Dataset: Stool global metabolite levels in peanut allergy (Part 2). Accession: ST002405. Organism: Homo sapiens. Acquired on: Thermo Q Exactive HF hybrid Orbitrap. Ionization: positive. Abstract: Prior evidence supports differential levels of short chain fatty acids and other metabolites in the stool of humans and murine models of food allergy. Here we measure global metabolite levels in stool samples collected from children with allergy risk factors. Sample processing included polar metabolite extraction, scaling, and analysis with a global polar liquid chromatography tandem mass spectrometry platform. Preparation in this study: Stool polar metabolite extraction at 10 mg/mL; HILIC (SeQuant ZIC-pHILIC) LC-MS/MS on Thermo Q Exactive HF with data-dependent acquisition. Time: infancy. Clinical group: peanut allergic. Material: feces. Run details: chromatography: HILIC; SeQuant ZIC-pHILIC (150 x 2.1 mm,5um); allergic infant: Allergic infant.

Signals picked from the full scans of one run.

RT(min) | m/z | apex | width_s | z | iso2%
4.92 | 148.0973 | 2.7e5 | 9 | - | -
4.92 | 152.1285 | 2.6e5 | 10 | - | -
4.92 | 186.1131 | 1.9e5 | 31 | - | -
4.92 | 224.0924 | 1.6e5 | 26 | - | -
4.92 | 124.0866 | 1.6e5 | 9 | - | -
4.92 | 513.2983 | 1.4e5 | 12 | - | -
4.94 | 254.1035 | 2.2e5 | 42 | - | -
4.94 | 202.1078 | 2.0e5 | 10 | - | -
4.94 | 184.0970 | 1.8e5 | 16 | - | -
4.94 | 215.1390 | 1.8e5 | 15 | - | -
4.94 | 162.1123 | 1.6e5 | 14 | - | -
4.94 | 113.0909 | 1.5e5 | 7 | - | -
4.94 | 236.0964 | 1.4e5 | 9 | - | -
4.94 | 94.0529 | 1.4e5 | 10 | - | -
4.94 | 137.0906 | 1.3e5 | 12 | - | -
4.97 | 154.5532 | 6.4e5 | 22 | - | -
4.97 | 156.0980 | 4.7e5 | 21 | - | -
4.97 | 82.0530 | 3.9e5 | 8 | - | -
4.97 | 442.3146 | 3.7e5 | 71 | - | -
4.97 | 226.1064 | 3.6e5 | 28 | 1 | -
4.97 | 299.1702 | 3.4e5 | 50 | - | -
4.97 | 155.1361 | 2.9e5 | 20 | - | -
4.97 | 256.1280 | 2.4e5 | 36 | - | -
4.97 | 345.1401 | 2.3e5 | 24 | - | -
4.97 | 86.0971 | 2.1e5 | 5 | - | -
4.97 | 196.0965 | 2.0e5 | 7 | - | -
4.97 | 234.0761 | 1.9e5 | 25 | - | -
4.97 | 154.0685 | 1.8e5 | 23 | - | -
4.97 | 297.0960 | 1.6e5 | 19 | - | -
4.97 | 296.2140 | 1.6e5 | 9 | - | -
4.97 | 95.0777 | 1.3e5 | 12 | - | -
4.97 | 132.0659 | 1.2e5 | 15 | - | -
4.97 | 153.9795 | 1.2e5 | 23 | - | -
4.99 | 226.1084 | 5.2e5 | 25 | - | -
4.99 | 382.1520 | 3.3e5 | 8 | - | -
4.99 | 214.1079 | 1.9e5 | 29 | - | -
4.99 | 239.0904 | 1.8e5 | 25 | - | -
4.99 | 292.1375 | 1.7e5 | 26 | - | -
4.99 | 223.1078 | 1.4e5 | 24 | - | -
4.99 | 154.0694 | 1.4e5 | 15 | - | -
5.01 | 154.1305 | 7.4e5 | 5 | - | -
5.01 | 152.1286 | 2.7e5 | 23 | - | -
5.01 | 282.1350 | 2.0e5 | 15 | - | -
5.01 | 132.1024 | 1.7e5 | 16 | - | -
5.01 | 154.1356 | 1.6e5 | 28 | - | -
5.01 | 155.0815 | 1.3e5 | 21 | - | -
5.04 | 182.0819 | 6.2e5 | 6 | - | -
5.04 | 153.6439 | 6.0e5 | 15 | - | -
5.04 | 168.0657 | 2.7e5 | 23 | - | -
5.04 | 507.2801 | 1.9e5 | 25 | - | -
5.04 | 178.0981 | 1.8e5 | 12 | - | -
5.04 | 232.1555 | 1.8e5 | 19 | - | -
5.04 | 90.0920 | 1.6e5 | 12 | - | -
5.06 | 128.0712 | 4.6e5 | 37 | - | -
5.06 | 442.3191 | 3.4e5 | 46 | - | -
5.06 | 190.0520 | 2.6e5 | 8 | - | -
5.06 | 245.0582 | 2.0e5 | 14 | - | -
5.06 | 314.1499 | 1.8e5 | 12 | - | -
5.06 | 184.1076 | 1.6e5 | 9 | - | -
5.06 | 196.0637 | 1.4e5 | 21 | - | -
5.06 | 144.1023 | 1.4e5 | 17 | - | -
5.06 | 127.0871 | 1.4e5 | 15 | - | -
5.08 | 270.1436 | 3.3e5 | 27 | - | -
5.08 | 269.1758 | 3.1e5 | 32 | - | -
5.08 | 101.0604 | 2.5e5 | 15 | - | -
5.08 | 202.1079 | 2.5e5 | 8 | - | -
5.08 | 227.1496 | 2.3e5 | 31 | - | -
5.08 | 292.1407 | 2.2e5 | 12 | - | -
5.08 | 234.0782 | 2.1e5 | 30 | - | -
5.08 | 256.1304 | 2.1e5 | 70 | - | -
5.08 | 199.1086 | 2.0e5 | 29 | - | -
5.08 | 297.0931 | 1.8e5 | 19 | - | -
5.08 | 204.1431 | 1.7e5 | 19 | - | -
5.08 | 149.0713 | 1.7e5 | 12 | - | -
5.08 | 215.1398 | 1.5e5 | 28 | - | -
5.08 | 168.0772 | 1.5e5 | 9 | - | -
5.08 | 139.0184 | 1.3e5 | 35 | - | -
5.08 | 153.6793 | 1.3e5 | 7 | - | -
5.08 | 338.3405 | 1.3e5 | 16 | - | -
5.10 | 172.0972 | 8.7e5 | 32 | 1 | -
5.10 | 202.0537 | 8.3e5 | 12 | - | -
5.10 | 177.0663 | 7.3e5 | 18 | 1 | -
5.10 | 145.0976 | 6.7e5 | 22 | - | -
5.10 | 124.0875 | 5.8e5 | 20 | - | -
5.10 | 153.0668 | 5.5e5 | 13 | - | -
5.10 | 506.2767 | 5.0e5 | 47 | 1 | -
5.10 | 227.1512 | 3.8e5 | 26 | - | -
5.10 | 162.0588 | 3.6e5 | 33 | - | -
5.10 | 270.1461 | 3.5e5 | 31 | - | -
5.10 | 284.1102 | 3.4e5 | 15 | - | -
5.10 | 163.1333 | 3.2e5 | 27 | - | -
5.10 | 102.0920 | 3.1e5 | 19 | - | -
5.10 | 203.1836 | 2.7e5 | 13 | - | -
5.10 | 144.0662 | 2.3e5 | 12 | - | -
5.10 | 162.1130 | 2.3e5 | 12 | - | -
5.10 | 254.1012 | 2.2e5 | 59 | - | -
5.10 | 245.0605 | 2.0e5 | 20 | - | -
5.10 | 198.0765 | 2.0e5 | 19 | - | -
5.10 | 166.0867 | 1.9e5 | 42 | - | -
5.10 | 184.1088 | 1.8e5 | 13 | - | -
5.10 | 180.0663 | 1.8e5 | 18 | - | -
5.10 | 124.0398 | 1.5e5 | 5 | - | -
5.10 | 142.0978 | 1.3e5 | 15 | - | -
5.10 | 270.1559 | 1.3e5 | 8 | - | -
5.12 | 171.1497 | 2.3e5 | 22 | - | -
5.12 | 286.0996 | 2.1e5 | 27 | - | -
5.12 | 239.0927 | 1.7e5 | 39 | - | -
5.12 | 149.0717 | 1.5e5 | 10 | - | -
5.12 | 252.1245 | 1.5e5 | 8 | - | -
5.12 | 182.0482 | 1.4e5 | 5 | - | -
5.15 | 222.0786 | 3.9e5 | 12 | - | -
5.15 | 281.1511 | 2.7e5 | 43 | - | -
5.15 | 229.1179 | 2.3e5 | 13 | - | -
5.17 | 233.1485 | 3.9e5 | 22 | - | -
5.17 | 252.0855 | 1.9e5 | 18 | - | -
5.17 | 117.0914 | 1.4e5 | 10 | - | -
5.19 | 115.0507 | 1.8e5 | 12 | - | -
5.19 | 188.0382 | 1.7e5 | 20 | - | -
5.19 | 185.0924 | 1.6e5 | 25 | - | -
5.21 | 147.0770 | 4.9e5 | 22 | - | -
5.24 | 124.0762 | 8.7e5 | 16 | - | -
5.24 | 117.0916 | 2.3e5 | 9 | - | -
5.24 | 263.1046 | 1.5e5 | 29 | - | -
5.26 | 506.2814 | 4.0e5 | 36 | - | -
5.26 | 286.1026 | 1.7e5 | 31 | - | -
5.29 | 299.1729 | 3.3e5 | 44 | 1 | -
5.29 | 204.1240 | 1.5e5 | 16 | - | -
5.31 | 140.0824 | 4.8e5 | 17 | - | -
5.31 | 167.0822 | 1.9e5 | 6 | - | -
5.34 | 151.0620 | 6.4e5 | 19 | - | -
5.34 | 204.0873 | 3.8e5 | 39 | - | -
5.34 | 252.1106 | 2.5e5 | 21 | - | -
5.34 | 166.0504 | 2.4e5 | 13 | - | -
5.34 | 224.0923 | 2.4e5 | 10 | - | -
5.36 | 239.1014 | 1.4e5 | 27 | - | -
5.38 | 309.1796 | 4.1e5 | 79 | - | -
5.38 | 184.0976 | 2.8e5 | 38 | - | -
5.38 | 238.1086 | 2.2e5 | 44 | - | -
5.38 | 245.1033 | 1.9e5 | 25 | - | -
5.38 | 210.1132 | 1.4e5 | 19 | - | -
5.38 | 196.0609 | 1.3e5 | 19 | - | -
5.40 | 231.1348 | 3.8e5 | 21 | 1 | -
5.40 | 183.0771 | 3.3e5 | 31 | - | -
5.40 | 203.1843 | 3.3e5 | 30 | - | -
5.40 | 114.0556 | 3.2e5 | 27 | - | -
5.40 | 182.0489 | 3.1e5 | 20 | - | -
5.40 | 209.0926 | 2.9e5 | 22 | - | -
5.40 | 252.1080 | 2.0e5 | 26 | - | -
5.40 | 245.1010 | 1.9e5 | 25 | - | -
5.40 | 143.0822 | 1.8e5 | 23 | - | -
5.40 | 131.0821 | 1.8e5 | 19 | - | -
5.40 | 206.0931 | 1.6e5 | 19 | - | -
5.40 | 140.0713 | 1.6e5 | 23 | - | -
5.40 | 286.1414 | 1.6e5 | 46 | - | -
5.40 | 168.1138 | 1.5e5 | 8 | - | -
5.40 | 270.0958 | 1.4e5 | 10 | - | -
5.40 | 239.1039 | 1.2e5 | 27 | - | -
5.43 | 233.1503 | 6.7e5 | 28 | 1 | -
5.43 | 135.0558 | 4.7e5 | 14 | - | -
5.43 | 303.1716 | 4.2e5 | 57 | - | -
5.43 | 229.1187 | 3.9e5 | 33 | - | -
5.43 | 466.2036 | 3.6e5 | 38 | 1 | -
5.43 | 152.1287 | 2.3e5 | 27 | - | -
5.43 | 109.0324 | 2.2e5 | 16 | - | -
5.43 | 211.1085 | 2.1e5 | 24 | - | -
5.43 | 166.0506 | 1.7e5 | 6 | - | -
5.43 | 167.0821 | 1.5e5 | 27 | - | -
5.43 | 227.1215 | 1.4e5 | 30 | - | -
5.46 | 466.1994 | 3.3e5 | 39 | 1 | -
5.46 | 198.0765 | 1.8e5 | 42 | - | -
5.46 | 217.0640 | 1.7e5 | 11 | - | -
5.46 | 376.1448 | 1.6e5 | 24 | - | -
5.46 | 206.1029 | 1.4e5 | 11 | - | -
5.46 | 195.0772 | 1.4e5 | 17 | - | -
5.46 | 241.0913 | 1.4e5 | 27 | - | -
5.46 | 220.1175 | 1.3e5 | 19 | - | -
5.48 | 247.1293 | 3.6e5 | 37 | - | -
5.48 | 224.0595 | 2.5e5 | 15 | - | -
5.48 | 376.1408 | 1.9e5 | 23 | - | -
5.50 | 242.1145 | 3.8e5 | 35 | - | -
5.50 | 241.1184 | 2.6e5 | 30 | - | -
5.50 | 185.0928 | 1.3e5 | 46 | - | -
5.50 | 214.0916 | 1.3e5 | 40 | - | -
5.55 | 227.1229 | 1.3e5 | 15 | - | -
5.58 | 175.0606 | 7.0e5 | 28 | - | -
5.58 | 229.1552 | 6.5e5 | 29 | 1 | -
5.58 | 233.1504 | 4.6e5 | 11 | - | -
5.58 | 192.0692 | 4.5e5 | 41 | - | -
5.58 | 210.1129 | 2.5e5 | 22 | - | -
5.58 | 132.1025 | 1.7e5 | 37 | - | -
5.58 | 211.1086 | 1.7e5 | 14 | - | -
5.58 | 225.0881 | 1.6e5 | 28 | - | -
5.58 | 325.1412 | 1.6e5 | 29 | - | -
5.58 | 371.1909 | 1.4e5 | 42 | - | -
5.60 | 111.0446 | 5.5e5 | 31 | - | -
5.60 | 199.0832 | 4.2e5 | 21 | - | -
5.60 | 232.1190 | 2.9e5 | 32 | - | -
5.62 | 186.1243 | 6.8e5 | 20 | 1 | -
5.62 | 192.0660 | 4.2e5 | 20 | - | -
5.62 | 274.1661 | 4.2e5 | 33 | - | -
